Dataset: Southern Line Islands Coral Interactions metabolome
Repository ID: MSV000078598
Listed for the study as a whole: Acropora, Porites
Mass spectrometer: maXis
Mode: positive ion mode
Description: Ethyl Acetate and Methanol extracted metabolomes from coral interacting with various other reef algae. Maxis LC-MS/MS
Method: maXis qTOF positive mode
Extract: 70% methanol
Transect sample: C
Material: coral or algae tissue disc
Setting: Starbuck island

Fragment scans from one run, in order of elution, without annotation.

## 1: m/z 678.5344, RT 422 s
565.3315:70 350.2158:96 325.1758:81 322.2249:71 291.2512:93 291.1390:71 209.1813:81 148.0733:73 133.0990:100 96.0972:84

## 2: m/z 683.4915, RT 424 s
683.4926:100 681.2373:5 641.4894:4 582.6365:4 542.8201:4 519.2210:4 475.3575:4 407.1682:4 389.1694:4 301.1710:10

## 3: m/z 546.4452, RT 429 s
530.4355:32 315.2035:32 291.2535:60 270.3360:55 247.2230:53 233.1917:32 208.0055:31 165.1039:65 133.0967:100 69.9272:31

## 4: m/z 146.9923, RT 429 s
134.9545:29 133.9759:31 133.0878:100 128.0685:32 123.9729:35 121.9842:28 119.0747:45 104.0176:39

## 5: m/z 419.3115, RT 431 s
419.3108:100 417.3395:5 417.2658:3 416.3151:4 333.1929:5 293.1605:11 237.1629:3 191.1628:4 155.0762:4 127.0434:6

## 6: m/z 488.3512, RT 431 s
447.3239:45 446.3029:34 445.3068:100 391.2455:35 330.3286:36 319.2733:33 319.1986:40 316.8488:32 177.0055:97 120.9728:36

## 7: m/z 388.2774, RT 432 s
359.8768:58 337.9034:48 331.2192:55 276.1326:100 261.1307:51 254.0898:52 176.1177:48 157.1007:54 145.1044:49 137.0715:51

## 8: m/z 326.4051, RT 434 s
293.9135:36 215.0835:32 211.9888:31 186.2355:100 175.1655:31 170.0766:32 157.1131:53 149.1482:31 136.9415:57 119.0974:43

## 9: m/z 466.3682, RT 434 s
464.3471:14 463.3399:17 448.3470:6 313.3553:11 312.3519:33 296.3404:6 295.3439:29 294.3398:100 155.0249:13 98.9925:6

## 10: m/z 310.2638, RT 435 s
276.9833:44 266.9947:41 253.1421:52 227.1133:40 183.9585:46 176.0807:39 163.1240:65 136.9429:100 123.0858:42 109.1124:43

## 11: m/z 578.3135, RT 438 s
528.2773:19 392.2620:23 390.2664:24 375.2565:31 374.2550:100 373.2592:34 372.2548:80 216.0824:17 189.0415:17 133.1156:20

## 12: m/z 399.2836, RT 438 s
399.2864:68 314.9986:63 281.1629:59 269.2011:54 219.9418:58 171.1243:59 157.1905:57 138.1105:59 119.0909:100 95.0938:58

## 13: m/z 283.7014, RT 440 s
221.2603:76 212.2149:76 210.9873:83 205.1419:81 192.9945:100 175.1734:76 135.1303:81 113.1440:74 110.1135:74 60.9434:78

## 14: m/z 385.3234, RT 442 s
385.3243:100 328.2626:9 280.7192:8 225.2305:8 215.1390:9 209.0345:8 203.1313:8 166.1359:13 144.8336:9 97.0714:9

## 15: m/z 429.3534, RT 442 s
429.3505:100 412.4628:18 410.4650:22 387.1577:18 286.1780:17 259.1532:19 255.0902:17 220.9613:17 193.0941:19 147.0747:20

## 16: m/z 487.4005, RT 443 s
487.4045:100 439.9622:31 438.4397:35 402.3389:41 383.1694:27 334.9681:28 283.2461:30 211.1087:29 130.1651:28 121.0714:27

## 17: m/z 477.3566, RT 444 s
477.3582:100 474.4608:34 410.9967:18 361.3055:17 343.7275:17 340.3740:17 231.1537:19 200.0735:20 191.1188:22 98.9948:16

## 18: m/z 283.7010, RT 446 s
268.9562:48 268.3233:49 268.2190:48 241.2016:47 218.1448:62 156.0795:48 147.0627:58 130.0607:52 109.1153:53 104.1133:100

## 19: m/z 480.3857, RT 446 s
478.3676:51 326.3721:29 309.3557:43 308.3564:100 307.6865:31 197.0304:29 179.1211:30 173.0408:28 135.0146:29 124.1015:27

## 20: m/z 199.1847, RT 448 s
183.1091:31 176.9984:54 174.9910:65 156.9764:100 138.9773:36 133.1133:37 118.0765:40 106.9987:74 101.9636:32 100.9591:39

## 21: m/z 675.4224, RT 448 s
615.2266:12 416.9661:11 391.2336:17 376.3698:11 350.2097:36 349.2852:11 349.2058:100 348.3372:12 295.1808:11 190.0883:12

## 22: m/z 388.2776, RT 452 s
243.0940:95 200.1354:77 187.0925:79 177.1441:77 155.0839:73 149.0340:100 148.1412:73 137.0645:71 128.9982:85 108.0658:70

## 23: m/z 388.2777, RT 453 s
386.2676:55 341.2065:100 300.9263:62 251.9527:80 167.0531:54 157.1164:55 149.1410:52 149.0290:52 140.0730:53 135.1257:89

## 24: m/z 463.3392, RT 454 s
463.3453:100 445.2846:40 401.2178:30 382.2777:34 378.2449:31 312.8685:30 273.2000:29 221.1715:51 179.0966:35 178.1443:43

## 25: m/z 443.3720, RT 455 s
443.3739:100 441.3244:28 374.3324:24 353.3779:21 332.2778:23 318.9391:23 311.1598:21 292.8362:23 109.1111:26 87.8995:23

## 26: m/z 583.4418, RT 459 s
583.4418:100 533.8701:45 497.2636:40 490.2093:41 392.3486:41 355.1987:46 331.2590:41 287.8641:48 161.1480:43 117.0988:39

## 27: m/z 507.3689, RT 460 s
427.3454:70 395.2755:77 336.2480:61 328.3636:75 258.3036:61 254.3074:64 184.0881:100 150.9598:68 133.1179:64 113.1417:60

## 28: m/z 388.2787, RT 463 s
371.2170:27 341.2060:62 277.1473:54 237.1752:28 176.1209:100 149.1069:40 149.0311:48 137.0855:27 135.0887:42 125.9420:38

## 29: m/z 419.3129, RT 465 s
419.3104:100 417.3971:29 263.1901:25 251.1351:28 238.0772:26 191.1216:27 180.0969:27 164.1179:25 135.1257:24 106.0762:26

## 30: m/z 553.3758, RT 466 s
551.4071:100 485.3542:73 316.9977:73 253.0977:80 245.1590:84 211.1585:96 181.1107:74 175.0945:73 165.1445:73 153.0679:73

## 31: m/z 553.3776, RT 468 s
553.3694:36 551.3994:100 297.1230:40 265.1797:58 259.1617:38 232.1352:39 197.1449:56 145.0756:39 124.0594:36 93.0794:37

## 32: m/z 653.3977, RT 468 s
653.3947:80 651.2961:40 639.4493:46 636.3777:35 575.3507:57 379.3839:31 374.3301:32 323.2142:100 298.1257:34 267.1444:73

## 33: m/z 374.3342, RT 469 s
374.3329:100 305.1639:23 225.1230:23 209.0633:22 179.1552:22 121.0736:22 109.1092:25 107.0910:22 105.0109:24 95.0562:23

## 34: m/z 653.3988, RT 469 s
653.4007:100 636.3855:21 635.3923:19 593.3729:20 575.3568:31 531.3680:19 374.3339:36 323.2058:19 267.1425:20 219.1897:18

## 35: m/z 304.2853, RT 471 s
260.1122:25 203.1994:26 197.0947:25 167.1251:25 161.1101:43 143.0966:26 129.0819:25 123.1278:27 121.1086:100 109.1070:26

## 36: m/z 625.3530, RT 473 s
625.3544:100 622.4855:29 565.3243:23 487.3754:23 349.1828:23 335.2997:24 319.1667:22 277.1258:24 226.9694:28 212.1830:21

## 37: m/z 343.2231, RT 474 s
343.2234:100 239.1195:30 235.1258:31 193.1079:28 189.1126:30 156.0994:29 149.1434:48 147.1327:31 143.9869:29 110.9820:28

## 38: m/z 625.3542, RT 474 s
625.3543:100 622.4680:33 553.3292:29 491.2058:25 454.2292:22 449.2964:21 362.2293:20 294.6886:20 202.1878:23 191.1986:22

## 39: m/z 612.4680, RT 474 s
612.4680:100 598.2582:73 518.1350:61 415.2325:54 327.2501:63 311.2159:60 237.2579:60 237.1506:74 137.0599:55 117.1010:53

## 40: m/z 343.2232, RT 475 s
343.2187:100 301.1922:35 240.2535:29 167.0582:38 149.1069:40 145.1177:29 137.0366:32 127.0928:30 106.0844:32 105.0782:31

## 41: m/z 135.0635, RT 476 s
122.1015:57 121.0958:100 120.0916:26 106.0639:34 103.0356:22 91.0474:36

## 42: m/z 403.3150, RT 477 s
347.3275:82 345.2829:93 331.2337:80 316.8985:82 231.1930:85 219.2015:89 210.0141:95 165.1010:91 157.1107:96 127.0906:100

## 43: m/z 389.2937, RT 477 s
387.3379:32 387.2635:36 361.2366:53 346.2526:33 343.2244:100 253.1326:33 231.1234:35 193.0692:32 129.0774:32 125.0769:34

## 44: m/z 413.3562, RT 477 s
413.3589:100 327.2321:64 324.0927:44 315.1752:42 304.1634:40 260.9089:40 179.0860:41 143.0783:47 135.1257:41 119.0975:47

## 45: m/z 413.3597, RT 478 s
413.3567:100 367.2242:25 327.2465:27 275.2502:25 187.0462:23 165.0243:24 153.0753:26 147.0385:24 113.0147:27 108.0865:22

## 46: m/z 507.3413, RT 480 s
505.3858:100 505.2627:68 489.3399:71 481.3303:71 369.3518:70 333.1891:69 162.9865:82 151.0797:65 135.0771:70 107.0522:71

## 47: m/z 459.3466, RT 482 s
457.3895:100 361.2980:46 349.2367:63 265.2835:48 225.0901:45 207.1309:43 171.0982:46 164.0975:48 143.0964:53 99.0522:41

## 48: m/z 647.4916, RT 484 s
645.5013:9 362.2417:10 361.2342:31 345.2607:10 344.2268:25 343.2243:100 336.2458:17 335.2459:39 327.2397:14 303.2545:9

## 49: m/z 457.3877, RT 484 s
457.3909:100 455.3498:31 344.2202:31 343.2229:41 277.1424:21 267.1573:25 211.1203:25 193.1024:21 151.1570:21 147.0651:26

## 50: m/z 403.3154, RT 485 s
401.3322:100 343.2224:61 337.2342:50 319.2094:48 309.1267:48 235.1563:50 195.0934:58 164.0796:54 157.0957:63 107.0934:48

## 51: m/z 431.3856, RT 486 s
429.3394:100 331.2591:68 327.2393:63 320.1845:58 306.2358:59 243.0692:59 232.9486:67 181.1000:61 151.0087:74 148.0830:58

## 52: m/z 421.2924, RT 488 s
421.2920:100 419.3089:39 418.3311:24 361.2629:23 309.1565:31 281.1997:28 171.0809:24 154.0742:28 153.0671:85 95.0930:24

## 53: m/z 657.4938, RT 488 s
527.3430:27 471.2785:26 434.2255:24 416.2141:13 415.2109:23 379.2714:14 324.2143:20 323.2128:100 268.1443:43 267.1446:61

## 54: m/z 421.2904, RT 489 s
421.2874:61 419.3117:61 309.1818:33 299.2162:48 293.1554:49 291.2953:33 272.0334:39 168.0450:35 153.0680:100 125.0724:36

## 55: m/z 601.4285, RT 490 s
601.4257:80 543.3861:66 494.5465:69 418.3085:75 402.2271:70 389.3580:69 376.3518:78 335.2460:100 267.1458:81 233.1006:66

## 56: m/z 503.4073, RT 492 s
503.4032:100 501.3092:44 443.2834:47 364.7072:48 216.1064:48 181.1214:50 179.0806:72 149.1434:43 137.1415:44 109.1111:44

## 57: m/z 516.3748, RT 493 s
516.3742:100 514.3919:31 456.3481:53 439.3946:33 371.3206:31 344.2149:43 287.3376:32 248.1500:40 167.0839:36 94.0034:32

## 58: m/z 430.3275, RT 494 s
386.3044:94 363.2870:94 359.2843:96 346.2345:100 318.2215:92 283.0652:90 271.0953:90 180.1263:90 133.0995:90 121.1174:94

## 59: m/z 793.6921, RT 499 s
791.5021:37 408.3366:31 403.3508:38 363.3414:29 267.1988:46 266.1921:36 250.1958:100 221.1931:59 215.1419:29 70.9261:26

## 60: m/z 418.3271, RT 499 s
369.2294:61 307.2014:68 187.1470:64 173.1089:57 171.0696:65 153.0654:64 149.0389:100 140.9956:65 129.0638:64 127.0457:57

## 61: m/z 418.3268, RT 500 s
418.3301:100 376.7792:46 347.2401:35 291.7507:40 289.2267:35 195.0490:42 176.9932:36 174.1133:41 134.1211:40 102.8882:37

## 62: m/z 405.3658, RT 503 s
347.2088:42 297.2500:43 269.1848:27 250.1980:100 206.1726:37 178.1357:48 176.1189:30 126.0739:27 123.1246:26 111.0512:53

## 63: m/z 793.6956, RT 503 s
408.3448:41 407.2466:34 266.1978:40 251.1993:35 250.1972:100 236.1781:47 222.1990:75 221.1922:92 206.1676:77 178.1469:35

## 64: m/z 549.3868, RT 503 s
547.4274:100 489.3664:92 437.2560:86 418.7971:56 322.1864:66 309.2422:58 294.2002:60 221.1685:56 190.1295:62 123.1256:60

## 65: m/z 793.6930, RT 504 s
408.3457:31 363.3287:22 362.3289:28 266.1931:35 251.1991:28 250.1963:58 236.1811:33 222.1935:34 221.1927:100 184.0962:28

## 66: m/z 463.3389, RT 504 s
463.3446:100 461.3942:75 461.2701:50 446.2890:28 351.1999:51 222.1761:31 214.1388:29 193.0984:40 153.1368:30 123.0571:34

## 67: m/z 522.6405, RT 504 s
522.6383:100 499.2629:14 455.2960:11 434.2653:11 377.1000:12 350.3238:13 225.1409:12 205.1847:12 167.1560:11 137.1508:13

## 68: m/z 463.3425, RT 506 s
463.3401:100 313.2347:27 250.1614:37 223.0760:30 209.1313:27 191.1216:35 161.1053:27 150.8131:29 121.0670:27 111.1288:30

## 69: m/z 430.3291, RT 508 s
430.3302:100 385.2411:16 371.2504:20 336.2530:18 318.1980:62 283.7052:18 195.0795:16 191.1629:17 178.0699:16 107.0955:17

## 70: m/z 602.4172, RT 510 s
602.4185:100 544.4199:18 543.4031:15 348.2357:23 301.2352:20 292.1770:52 284.2285:15 247.2234:26 228.1517:28 121.1130:17

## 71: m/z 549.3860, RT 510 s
547.4284:45 490.3665:70 437.2585:84 379.2740:58 378.2636:66 377.2241:100 355.3262:41 295.2458:43 284.3224:51 276.1812:53

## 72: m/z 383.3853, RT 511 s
371.2599:49 331.2399:74 317.2458:61 295.2125:58 295.1865:67 161.1609:51 135.0863:59 123.1263:100 109.1125:51 108.0947:51

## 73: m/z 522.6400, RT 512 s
522.6410:100 503.4389:9 446.3605:8 432.4835:11 363.1960:8 294.2412:8 290.1482:8 228.1554:8 110.1093:8 107.0955:9

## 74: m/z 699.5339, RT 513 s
699.5358:100 697.6087:34 633.8096:29 371.2679:67 343.2443:26 318.6975:27 317.2368:32 253.8393:26 250.1960:43 244.1846:31

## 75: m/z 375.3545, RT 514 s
375.3541:100 366.2941:40 311.1633:38 250.1331:41 195.1296:49 179.1531:43 163.1554:39 152.9965:39 135.0910:40 109.0800:42

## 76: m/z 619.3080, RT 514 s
619.3095:100 617.5580:21 588.2758:21 587.2876:22 563.3992:26 559.2910:21 315.1505:20 310.3282:23 193.1079:20 117.0988:19

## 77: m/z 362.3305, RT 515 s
357.2498:61 339.2504:100 321.2421:48 225.1588:39 220.8904:37 186.1544:41 161.1506:37 148.0225:41 137.0715:38 121.1108:66

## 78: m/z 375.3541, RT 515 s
375.3563:100 359.2767:59 247.2391:45 232.9942:51 179.1566:46 178.0699:52 164.0924:45 161.1430:46 130.0925:55 111.0533:48

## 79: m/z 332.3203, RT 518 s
330.2238:89 305.2544:62 255.1793:96 253.1009:75 187.1225:100 165.0883:68 139.1182:85 136.9434:89 129.0593:79 124.0993:75

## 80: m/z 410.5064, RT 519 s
408.2695:71 301.1681:67 295.1777:100 237.1936:67 175.1286:80 158.1653:100 149.1397:71 137.1391:65 136.1131:69 134.9083:64

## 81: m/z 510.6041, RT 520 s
510.6043:100 508.5873:12 492.5914:9 467.3976:6 449.2669:6 409.2473:5 287.3413:5 239.1441:5 193.0969:5 189.1455:5

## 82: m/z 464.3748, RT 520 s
461.3012:91 418.2474:62 351.9052:71 284.6917:72 250.1641:100 209.1295:61 205.1391:63 177.1065:63 167.0608:63 123.0542:70

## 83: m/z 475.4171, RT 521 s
475.4196:63 473.4323:100 403.2417:35 379.3025:24 362.2217:25 291.8697:26 275.1875:28 237.0740:26 179.0860:32 142.9522:25

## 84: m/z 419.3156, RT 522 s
401.3295:63 331.3170:74 193.1024:79 162.9521:63 149.0899:60 137.0669:100 133.0766:66 125.0502:59 119.0953:64 109.8630:60

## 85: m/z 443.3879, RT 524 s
443.3831:70 441.3906:100 423.4413:21 411.3196:18 339.2329:18 313.2277:16 275.1875:17 247.0732:17 187.1225:16 123.9464:17

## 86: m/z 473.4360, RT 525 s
473.4377:100 471.4038:25 291.2681:25 235.1014:21 219.1573:29 172.1295:31 124.1259:24 111.1204:21 111.0910:22 97.0694:21

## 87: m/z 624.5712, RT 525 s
624.5742:100 610.5085:65 605.3348:65 353.2806:56 351.1962:58 321.2646:92 320.1770:81 291.1424:64 263.1482:73 225.1111:57

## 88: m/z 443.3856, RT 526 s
443.3832:100 441.3781:38 423.3512:21 356.9414:23 245.2495:20 163.0919:21 133.1087:22 125.1503:22 123.0881:20 96.0855:21

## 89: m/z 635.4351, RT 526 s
633.5317:79 632.4650:69 575.4030:61 507.3542:59 363.2567:55 330.7593:64 303.1783:67 226.9660:100 211.1174:53 181.0947:67

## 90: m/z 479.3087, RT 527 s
479.3146:100 477.3551:35 464.5618:32 258.2952:30 256.2887:29 254.3005:51 249.1299:38 137.1112:31 137.0697:30 123.1256:47

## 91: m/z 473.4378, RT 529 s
471.3217:53 417.2650:100 361.2110:53 361.1804:62 355.2512:58 305.1191:54 263.1369:52 263.0707:53 242.8769:55 172.1465:58

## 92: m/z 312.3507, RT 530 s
312.3506:100 310.3377:42 270.2963:25 183.0553:30 142.1347:28 135.0910:28 123.1278:26 121.1086:29 100.1191:30 91.0588:26

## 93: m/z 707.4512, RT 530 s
707.4537:100 705.5056:31 704.5388:28 375.3514:21 373.3495:21 361.1883:19 327.2249:22 223.1830:19 167.1251:19 137.1368:19

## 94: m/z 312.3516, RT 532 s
312.3518:100 310.3493:22 253.1643:24 235.1075:17 211.1521:17 193.1411:20 188.1176:18 184.0908:18 150.1003:20 132.9756:19

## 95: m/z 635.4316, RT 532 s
635.4298:100 633.7294:39 571.5578:43 403.3137:39 259.1180:40 251.1100:94 226.9687:69 209.0883:46 197.1059:42 181.0705:39

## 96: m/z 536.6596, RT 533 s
536.6550:100 533.8987:21 497.3213:27 495.3038:29 446.3479:21 400.2456:21 305.2509:23 301.1724:21 284.3262:22 282.3424:20

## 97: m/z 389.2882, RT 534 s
389.2832:100 387.2870:27 295.2664:29 290.1651:31 277.1855:29 273.1310:27 258.8009:31 185.1158:23 160.9258:29 123.0218:25

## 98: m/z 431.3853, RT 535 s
431.3811:100 373.3398:76 316.1548:58 251.1425:57 226.9757:64 219.1544:61 185.0291:59 170.1155:57 158.9746:57 138.1503:57

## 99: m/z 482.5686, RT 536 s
482.5690:100 465.5622:9 464.5577:15 352.4282:8 324.3938:9 282.3409:10 258.3022:12 255.3074:9 254.3023:14 152.0918:6

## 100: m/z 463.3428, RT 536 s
463.3435:100 461.3746:29 461.3056:29 460.2859:27 403.2497:23 351.2081:52 333.3091:23 261.0858:25 134.1234:22 123.0903:35

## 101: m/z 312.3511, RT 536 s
312.3481:100 305.1640:15 245.0282:14 233.1097:18 211.1290:16 203.0860:14 166.1128:14 158.9849:15 126.1052:13 120.0966:17

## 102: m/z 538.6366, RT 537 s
538.6389:96 536.7853:23 536.6567:100 495.3170:25 351.0022:25 289.1353:25 288.8883:29 279.1441:23 197.0975:24 123.1302:22

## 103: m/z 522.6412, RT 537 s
522.6405:100 503.4121:7 471.4729:7 377.2894:6 364.8631:6 306.3369:6 293.1292:6 276.1823:6 233.0975:7 151.1649:6

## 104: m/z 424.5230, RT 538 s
424.5224:100 361.2299:9 353.8121:9 231.1295:9 197.0807:12 186.2359:9 156.9785:9 139.0853:9 136.1340:9 109.1123:10

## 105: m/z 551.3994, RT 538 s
551.3973:100 549.3853:70 405.3429:68 381.2510:76 238.0988:58 225.0929:91 221.0176:62 211.1088:59 195.1630:65 183.0741:68

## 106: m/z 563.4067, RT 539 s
563.4064:100 561.5057:56 561.4641:46 496.3763:41 226.9692:78 197.0982:53 184.1908:44 179.0892:55 133.0964:42 109.1070:41

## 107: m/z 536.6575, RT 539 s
536.6618:100 534.4429:13 495.3056:14 481.3347:12 445.3603:12 369.4015:12 284.3118:20 252.1396:11 236.1501:16 109.1195:12

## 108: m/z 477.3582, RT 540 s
477.3555:100 475.4225:14 367.3543:16 366.2313:17 365.2231:69 254.0884:17 253.0916:17 252.1139:13 153.0665:34 116.0630:15

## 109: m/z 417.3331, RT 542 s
417.3321:100 415.4069:89 399.3303:82 398.1498:78 360.2886:80 353.1983:78 303.2199:76 238.9687:76 162.1502:85 123.0527:89

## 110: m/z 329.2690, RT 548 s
326.4009:65 287.3511:59 274.7552:67 271.2002:64 197.1254:58 195.1713:70 165.0397:59 127.0479:65 125.0680:59 96.0992:100

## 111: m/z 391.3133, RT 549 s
389.3286:33 389.2834:100 331.3098:20 303.2442:15 277.1888:14 194.1078:17 189.0680:14 188.9977:14 149.0348:58 122.0700:14

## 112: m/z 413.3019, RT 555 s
413.3029:63 398.3842:57 396.3884:54 389.2677:55 370.2552:57 301.1708:100 165.1087:48 161.1455:61 127.1224:48 109.1098:89

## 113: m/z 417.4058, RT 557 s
417.4059:80 415.3865:100 362.3241:32 362.2672:32 350.1972:37 293.1653:32 277.1656:36 261.1758:38 216.9412:31 123.0881:45

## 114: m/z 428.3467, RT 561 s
417.2467:31 311.1879:32 261.2337:34 251.7285:43 183.1172:34 158.9839:66 137.1112:34 123.1250:30 109.1111:100 97.1106:31

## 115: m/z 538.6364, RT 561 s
538.6404:92 536.6544:100 536.4388:15 286.3329:25 284.3325:14 283.1791:14 282.3401:20 191.1987:14 174.1107:15 123.0947:14

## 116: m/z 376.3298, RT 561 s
319.2556:100 319.1869:86 279.1740:81 277.2054:91 262.7996:89 216.1796:93 207.1711:88 205.1391:89 185.0264:81 137.1485:84

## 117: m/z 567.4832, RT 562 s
520.6263:31 512.4094:37 460.3005:30 267.1672:41 266.1617:65 248.1500:92 230.1357:43 226.9690:100 221.1508:26 202.1394:52

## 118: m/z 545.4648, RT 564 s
543.4821:87 543.3860:61 509.3548:100 485.4282:71 393.1850:50 323.1797:55 293.2281:50 278.1639:51 209.1410:51 196.0900:52
